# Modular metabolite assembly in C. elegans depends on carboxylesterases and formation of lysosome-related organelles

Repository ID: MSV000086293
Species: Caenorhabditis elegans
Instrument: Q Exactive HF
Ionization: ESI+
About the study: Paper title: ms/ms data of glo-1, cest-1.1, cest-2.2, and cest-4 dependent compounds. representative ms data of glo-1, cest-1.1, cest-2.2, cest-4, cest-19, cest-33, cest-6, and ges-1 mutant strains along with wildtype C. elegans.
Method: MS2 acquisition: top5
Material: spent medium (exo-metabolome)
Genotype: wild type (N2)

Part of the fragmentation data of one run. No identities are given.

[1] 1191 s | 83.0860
53.003 <6>
55.055 <100>

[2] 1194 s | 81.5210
53.003 <7>
53.039 <24>
54.035 <10>
56.966 <79>
79.055 <100>

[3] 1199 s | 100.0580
57.936 <5>
59.032 <100>
59.050 <54>
61.011 <48>
62.990 <4>
75.027 <48>
77.042 <99>
79.022 <18>
80.058 <4>
82.074 <17>
88.005 <29>
89.002 <14>
93.037 <29>
98.007 <5>

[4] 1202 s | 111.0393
55.055 <3>
69.071 <4>
79.000 <8>
87.005 <4>
88.005 <100>
97.010 <38>

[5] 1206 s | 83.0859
53.039 <6>
55.055 <100>
72.938 <5>
83.086 <3>

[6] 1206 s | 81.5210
53.003 <4>
53.039 <20>
54.035 <9>
56.966 <55>
65.039 <5>
79.055 <100>

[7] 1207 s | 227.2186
59.032 <89>
61.011 <53>
69.071 <9>
73.047 <98>
75.027 <87>
77.042 <100>
79.022 <15>
83.086 <7>
91.058 <93>
93.037 <52>
97.102 <7>
105.073 <29>
111.117 <7>
119.089 <7>

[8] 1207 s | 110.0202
72.938 <4>
77.999 <30>
87.005 <100>
90.948 <5>
96.010 <9>

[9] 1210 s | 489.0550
73.047 <55>
91.058 <55>
149.045 <27>
167.055 <32>
400.984 <62>
402.962 <5>
418.995 <100>

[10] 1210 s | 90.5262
51.069 <5>
56.965 <30>
57.935 <27>
65.039 <15>
70.973 <7>
74.938 <10>
78.999 <7>
88.005 <100>

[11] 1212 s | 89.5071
55.935 <12>
65.993 <7>
72.081 <9>
72.938 <56>
74.998 <24>
77.999 <28>
87.005 <100>

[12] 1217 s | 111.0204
55.055 <4>
69.071 <5>
78.999 <9>
87.005 <7>
88.005 <100>
97.010 <33>

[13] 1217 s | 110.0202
72.938 <4>
77.999 <30>
87.005 <100>
90.948 <4>
96.010 <7>

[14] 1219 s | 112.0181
59.931 <3>
70.066 <15>
70.942 <10>
79.997 <8>
88.005 <6>
88.953 <5>
89.002 <100>
98.008 <42>

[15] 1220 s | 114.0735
71.030 <12>
72.938 <100>
73.047 <45>
90.948 <41>
91.058 <41>

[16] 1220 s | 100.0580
57.935 <4>
59.032 <90>
59.050 <40>
61.011 <42>
75.027 <36>
77.042 <100>
79.022 <16>
82.074 <9>
88.005 <11>
89.002 <15>
93.037 <22>
95.016 <6>
97.010 <7>
98.008 <7>

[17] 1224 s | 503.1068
73.047 <31>
91.058 <27>
149.045 <48>
167.055 <46>
221.084 <8>
239.095 <12>
281.051 <24>
283.031 <3>
299.062 <100>
344.976 <33>
359.029 <12>
415.038 <5>

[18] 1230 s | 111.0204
69.070 <4>
78.999 <9>
87.005 <5>
88.005 <100>
97.010 <36>

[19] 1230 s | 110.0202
72.938 <3>
77.999 <29>
87.005 <100>
90.948 <3>
96.010 <7>

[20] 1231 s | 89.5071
55.935 <13>
60.004 <4>
65.993 <12>
71.941 <6>
72.082 <6>
72.938 <77>
73.040 <5>
74.998 <23>
77.999 <42>
87.005 <100>

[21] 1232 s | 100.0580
58.066 <6>
59.032 <100>
59.050 <43>
61.011 <49>
75.027 <49>
77.042 <96>
79.022 <16>
82.074 <9>
88.005 <9>
89.003 <13>
93.037 <25>
97.010 <6>
98.008 <6>
100.058 <11>

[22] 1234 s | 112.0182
59.931 <3>
70.066 <14>
70.942 <7>
79.997 <7>
88.005 <6>
88.953 <5>
89.002 <100>
98.008 <35>
107.013 <4>

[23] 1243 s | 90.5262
56.965 <16>
57.936 <39>
65.039 <8>
72.082 <12>
79.000 <11>
88.005 <100>

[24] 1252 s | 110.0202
72.938 <3>
77.999 <31>
87.004 <100>
90.948 <5>
96.010 <8>

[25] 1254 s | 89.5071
55.935 <8>
71.930 <4>
72.082 <3>
72.938 <47>
74.998 <17>
77.999 <18>
87.005 <100>

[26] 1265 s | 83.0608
53.039 <7>
53.917 <4>
55.055 <100>
83.061 <59>

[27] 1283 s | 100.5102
55.055 <74>
57.071 <4>
59.050 <32>
59.061 <14>
59.931 <8>
60.045 <71>
83.086 <100>
89.002 <6>
98.008 <3>

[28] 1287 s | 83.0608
53.039 <5>
55.055 <100>
61.050 <5>
62.060 <4>
83.061 <65>

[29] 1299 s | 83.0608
51.954 <4>
55.055 <100>
72.938 <7>
83.061 <61>

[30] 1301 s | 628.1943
73.047 <57>
91.058 <58>
149.045 <9>
167.055 <10>
223.064 <51>
225.043 <19>
268.978 <5>
281.051 <10>
285.009 <79>
299.061 <48>
341.017 <7>
355.070 <100>
359.028 <34>
373.081 <4>

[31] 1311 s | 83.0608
53.003 <5>
55.055 <100>
66.065 <5>
83.061 <72>

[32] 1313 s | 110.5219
72.938 <4>
77.999 <32>
79.000 <4>
87.005 <100>
88.005 <50>
90.948 <4>
96.010 <9>
97.010 <18>

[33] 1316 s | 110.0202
72.938 <4>
77.999 <28>
87.005 <100>
90.948 <4>
96.010 <8>

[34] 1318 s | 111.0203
77.999 <4>
78.999 <8>
87.005 <11>
88.005 <100>
97.010 <38>

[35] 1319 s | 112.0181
59.931 <3>
70.066 <9>
70.942 <6>
79.997 <5>
88.005 <4>
88.953 <5>
89.002 <100>
92.030 <5>
97.010 <3>
98.008 <34>

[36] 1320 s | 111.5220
57.935 <4>
69.070 <4>
70.066 <9>
70.942 <7>
78.999 <9>
79.997 <6>
88.005 <100>
89.002 <98>
97.010 <43>
98.008 <34>

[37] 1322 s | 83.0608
55.055 <85>
56.246 <5>
70.510 <6>
83.061 <100>

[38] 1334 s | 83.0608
55.055 <57>
55.935 <6>
55.974 <3>
56.050 <3>
72.938 <16>
83.061 <100>

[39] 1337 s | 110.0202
72.938 <4>
77.999 <19>
87.005 <100>
90.948 <4>
96.010 <11>

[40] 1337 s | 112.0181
70.066 <13>
70.943 <9>
79.997 <5>
88.005 <4>
89.002 <100>
97.010 <4>
98.008 <41>

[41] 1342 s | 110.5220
72.938 <4>
77.999 <32>
78.999 <4>
87.005 <100>
88.005 <51>
90.948 <5>
96.010 <9>
97.010 <16>

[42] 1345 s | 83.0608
55.055 <36>
56.050 <5>
60.014 <4>
72.938 <15>
83.061 <100>

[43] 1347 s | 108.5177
67.055 <40>
70.943 <5>
77.002 <23>
80.050 <3>
81.071 <12>
84.906 <3>
85.008 <3>
86.007 <100>
95.013 <11>

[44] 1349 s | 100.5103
55.055 <17>
59.050 <6>
59.061 <18>
59.931 <8>
60.045 <100>
83.086 <22>

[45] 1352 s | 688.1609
73.047 <91>
91.058 <100>
149.045 <39>
167.055 <42>
223.064 <55>
225.043 <33>
285.010 <27>
299.061 <58>
344.976 <60>
355.069 <30>
359.028 <47>
400.984 <34>
415.037 <34>
418.996 <55>

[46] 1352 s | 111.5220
69.070 <5>
70.066 <11>
70.942 <6>
78.999 <5>
79.997 <7>
88.005 <92>
89.002 <100>
97.010 <43>
98.008 <33>

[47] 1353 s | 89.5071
55.935 <10>
58.954 <4>
72.081 <5>
72.938 <46>
74.998 <8>
78.000 <19>
87.005 <100>

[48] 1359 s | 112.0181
70.066 <12>
70.942 <6>
79.997 <5>
88.005 <8>
88.953 <3>
89.002 <100>
98.008 <26>
107.013 <4>

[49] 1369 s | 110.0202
72.938 <3>
77.999 <30>
87.005 <100>
90.948 <4>
96.010 <8>

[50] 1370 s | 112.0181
70.066 <16>
79.997 <8>
89.002 <100>
92.029 <6>
93.052 <3>
98.008 <33>
107.055 <3>

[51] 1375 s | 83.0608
55.055 <22>
63.049 <4>
72.938 <6>
80.068 <4>
83.061 <100>

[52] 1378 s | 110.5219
72.938 <5>
77.999 <27>
78.999 <4>
87.005 <100>
88.005 <43>
90.948 <4>
96.010 <11>
97.010 <15>

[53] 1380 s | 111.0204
69.071 <4>
78.000 <3>
79.000 <8>
87.004 <17>
88.005 <100>
97.010 <41>

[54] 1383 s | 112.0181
70.066 <21>
79.998 <7>
89.002 <100>
98.008 <50>

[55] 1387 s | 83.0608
51.570 <4>
55.055 <31>
83.061 <100>

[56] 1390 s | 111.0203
53.003 <3>
55.055 <11>
69.045 <3>
69.071 <36>
70.066 <4>
78.999 <6>
87.005 <19>
88.005 <100>
92.030 <9>
97.010 <40>

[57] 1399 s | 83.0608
53.039 <4>
55.055 <59>
58.089 <3>
83.061 <100>

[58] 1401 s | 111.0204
50.965 <4>
69.071 <5>
70.066 <7>
78.999 <8>
82.975 <4>
87.004 <13>
88.005 <100>
92.038 <13>
97.010 <38>

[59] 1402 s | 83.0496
53.039 <5>
55.055 <55>
67.969 <2>
83.050 <100>

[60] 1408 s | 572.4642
57.071 <2>
113.091 <3>
150.194 <3>
184.207 <4>
219.779 <2>
250.252 <31>
304.225 <77>
367.857 <3>
572.465 <100>

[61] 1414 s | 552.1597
73.047 <9>
91.058 <5>
149.045 <21>
167.056 <19>
181.072 <4>
237.079 <8>
239.094 <8>
281.051 <23>
299.062 <100>
341.018 <3>
344.976 <14>
359.027 <11>
415.036 <16>

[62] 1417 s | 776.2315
73.047 <57>
91.058 <67>
149.045 <17>
167.055 <22>
223.064 <35>
225.043 <16>
268.978 <5>
281.051 <14>
285.009 <69>
299.061 <69>
341.017 <14>
344.976 <5>
355.070 <100>
359.028 <72>

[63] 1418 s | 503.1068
73.047 <22>
91.058 <22>
149.045 <36>
167.055 <37>
221.085 <5>
239.095 <10>
281.051 <23>
299.061 <100>
344.976 <24>
359.029 <9>
415.036 <4>

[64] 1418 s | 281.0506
51.041 <5>
52.028 <5>
73.047 <9>
80.999 <5>
151.805 <5>
192.153 <6>
219.068 <6>
265.020 <21>
267.000 <14>
281.050 <100>

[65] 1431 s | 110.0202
69.045 <15>
77.999 <35>
87.005 <100>
96.010 <17>

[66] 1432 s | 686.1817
73.047 <41>
91.058 <38>
167.055 <4>
223.064 <78>
225.043 <39>
227.021 <4>
268.978 <4>
281.051 <28>
285.009 <53>
299.062 <100>
341.019 <5>
355.070 <90>
359.028 <30>
429.089 <8>

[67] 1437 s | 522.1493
73.047 <14>
91.058 <14>
149.045 <30>
167.055 <28>
221.084 <6>
239.095 <8>
281.051 <25>
299.062 <100>
344.976 <22>
359.028 <9>
415.037 <8>

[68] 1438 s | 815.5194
86.097 <40>
92.030 <9>
146.982 <100>
184.074 <8>
276.076 <6>
319.093 <6>
325.275 <7>
428.194 <7>
495.254 <7>
541.505 <6>
632.468 <25>
783.493 <11>
785.501 <11>
815.522 <55>

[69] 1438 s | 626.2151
73.047 <51>
91.058 <55>
149.044 <11>
167.056 <7>
223.064 <52>
225.043 <18>
268.979 <6>
281.051 <16>
285.010 <69>
299.061 <66>
341.020 <9>
355.070 <100>
359.028 <51>

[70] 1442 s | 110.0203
68.058 <6>
69.045 <17>
77.999 <20>
87.005 <100>

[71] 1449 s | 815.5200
86.097 <10>
146.982 <30>
175.109 <19>
243.172 <16>
244.180 <14>
276.075 <19>
289.083 <14>
306.086 <29>
312.244 <12>
319.093 <36>
359.126 <9>
783.494 <17>
785.520 <24>
815.522 <100>

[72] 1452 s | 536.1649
73.047 <19>
91.058 <17>
149.045 <36>
167.055 <33>
221.084 <6>
223.064 <7>
225.043 <6>
239.095 <8>
281.051 <28>
299.062 <100>
344.976 <25>
359.028 <11>
415.037 <11>

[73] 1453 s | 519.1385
73.047 <27>
91.058 <23>
149.045 <39>
167.055 <36>
221.085 <5>
223.064 <5>
225.043 <9>
239.095 <9>
281.051 <23>
283.030 <4>
299.062 <100>
344.977 <31>
359.028 <10>
415.035 <4>

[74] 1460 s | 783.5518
92.029 <10>
184.074 <15>
201.125 <7>
260.174 <14>
301.093 <7>
327.232 <9>
587.484 <15>
783.552 <100>

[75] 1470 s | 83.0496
53.039 <2>
55.055 <48>
83.050 <100>

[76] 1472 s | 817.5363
102.103 <4>
119.136 <5>
239.032 <12>
264.065 <5>
319.096 <7>
341.228 <4>
567.451 <5>
569.469 <51>
601.496 <100>
651.927 <5>
739.502 <10>
785.508 <16>
802.512 <8>
817.538 <93>

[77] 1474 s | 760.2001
73.047 <56>
91.058 <60>
149.045 <11>
167.055 <11>
184.073 <26>
223.064 <68>
225.043 <33>
281.050 <22>
285.010 <74>
299.062 <100>
341.017 <11>
355.070 <96>
359.029 <59>
429.089 <7>

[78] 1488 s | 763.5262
112.914 <3>
173.095 <5>
184.074 <10>
197.081 <8>
198.086 <5>
218.056 <3>
257.079 <9>
272.100 <15>
325.141 <4>
340.164 <3>
475.284 <4>
763.528 <100>

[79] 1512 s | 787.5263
59.033 <3>
61.029 <4>
221.051 <5>
320.101 <7>
333.073 <5>
446.205 <15>
476.223 <6>
573.463 <12>
579.995 <5>
787.528 <100>

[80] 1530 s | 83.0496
53.039 <4>
55.055 <51>
83.050 <100>

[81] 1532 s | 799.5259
92.030 <9>
228.184 <18>
275.070 <7>
276.076 <11>
288.075 <21>
289.084 <16>
296.249 <10>
306.087 <45>
319.095 <30>
320.101 <7>
389.137 <9>
767.501 <15>
769.514 <17>
799.529 <100>

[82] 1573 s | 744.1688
73.047 <65>
91.058 <72>
149.045 <54>
167.055 <67>
221.084 <28>
225.043 <27>
239.095 <61>
285.009 <24>
299.062 <100>
344.977 <25>
400.984 <39>
418.995 <77>
460.951 <26>
534.969 <27>

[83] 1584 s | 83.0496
53.039 <2>
55.055 <49>
59.954 <2>
72.962 <2>
83.050 <100>

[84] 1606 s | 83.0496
53.039 <2>
55.055 <45>
83.050 <100>

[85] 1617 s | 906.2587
73.047 <51>
91.058 <61>
149.045 <29>
167.055 <38>
221.084 <31>
225.043 <49>
239.095 <62>
281.051 <11>
285.010 <49>
299.062 <58>
341.018 <14>
355.070 <50>
359.029 <100>
418.995 <12>

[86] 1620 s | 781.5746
86.097 <7>
92.893 <3>
125.000 <5>
146.982 <14>
184.073 <100>
185.077 <12>
245.254 <3>
273.110 <5>
283.027 <4>
383.003 <4>
707.421 <5>
707.537 <96>
781.572 <28>

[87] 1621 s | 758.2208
73.047 <37>
91.058 <40>
149.045 <37>
167.055 <41>
221.085 <17>
225.043 <30>
239.095 <33>
281.051 <23>
285.010 <14>
299.062 <100>
344.977 <24>
355.070 <17>
359.028 <63>
415.037 <16>

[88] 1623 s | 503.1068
73.047 <14>
91.058 <16>
149.045 <39>
167.055 <37>
239.095 <7>
281.051 <22>
299.062 <100>
344.976 <25>
359.029 <7>
415.036 <8>

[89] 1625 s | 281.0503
73.048 <11>
74.058 <9>
95.067 <12>
103.107 <11>
265.018 <28>
267.001 <19>
281.051 <100>

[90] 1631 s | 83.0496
55.055 <44>
83.050 <100>

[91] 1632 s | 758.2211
73.047 <32>
91.058 <37>
149.045 <34>
167.055 <42>
221.084 <16>
225.043 <28>
239.095 <29>
281.051 <19>
285.009 <17>
299.062 <100>
344.977 <25>
355.070 <16>
359.028 <58>
415.037 <16>
